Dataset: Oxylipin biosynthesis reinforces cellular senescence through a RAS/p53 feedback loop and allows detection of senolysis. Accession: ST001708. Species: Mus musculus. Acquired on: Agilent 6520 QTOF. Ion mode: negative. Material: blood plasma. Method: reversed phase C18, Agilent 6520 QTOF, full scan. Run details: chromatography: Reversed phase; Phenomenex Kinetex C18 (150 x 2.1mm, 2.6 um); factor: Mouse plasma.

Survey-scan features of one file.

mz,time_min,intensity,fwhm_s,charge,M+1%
862.757,32.67,9.4e2,12,-,-
957.818,32.67,8.9e2,9,-,-
200.121,32.69,2.2e3,7,-,-
880.505,32.69,1.8e3,33,-,-
806.455,32.69,1.6e3,21,-,-
751.584,32.69,1.4e3,9,-,-
1049.807,32.69,1.2e3,11,-,-
893.718,32.69,1.2e3,10,-,-
321.180,32.71,1.8e3,6,-,-
424.420,32.71,1.3e3,38,-,-
929.798,32.71,9.5e2,13,-,-
311.975,32.73,1.7e3,62,-,-
877.745,32.73,1.1e3,17,-,-
906.654,32.73,1.0e3,12,-,-
771.649,32.74,2.4e3,24,-,-
229.172,32.74,2.4e3,19,-,-
682.572,32.74,2.3e3,21,-,-
325.228,32.74,2.2e3,10,-,-
293.176,32.74,1.8e3,9,-,-
1036.991,32.74,1.5e3,12,-,-
273.141,32.74,1.5e3,11,-,-
916.595,32.74,1.4e3,17,-,-
808.418,32.74,1.4e3,21,-,-
533.397,32.74,1.3e3,9,-,-
959.791,32.74,1.2e3,12,-,-
623.488,32.74,1.2e3,8,-,-
977.798,32.74,1.2e3,20,-,-
678.611,32.74,9.8e2,14,-,-
507.472,32.76,2.1e3,27,-,-
1079.285,32.76,1.4e3,28,-,-
181.155,32.76,1.4e3,27,-,-
749.665,32.76,1.1e3,11,-,-
991.837,32.76,9.7e2,9,-,-
279.229,32.78,2.3e3,19,-,-
159.069,32.78,2.3e3,22,-,-
151.072,32.78,1.5e3,9,-,-
875.763,32.78,1.3e3,12,-,-
165.089,32.78,9.9e2,7,-,-
149.060,32.78,7.7e2,12,-,-
241.141,32.79,2.2e3,12,-,-
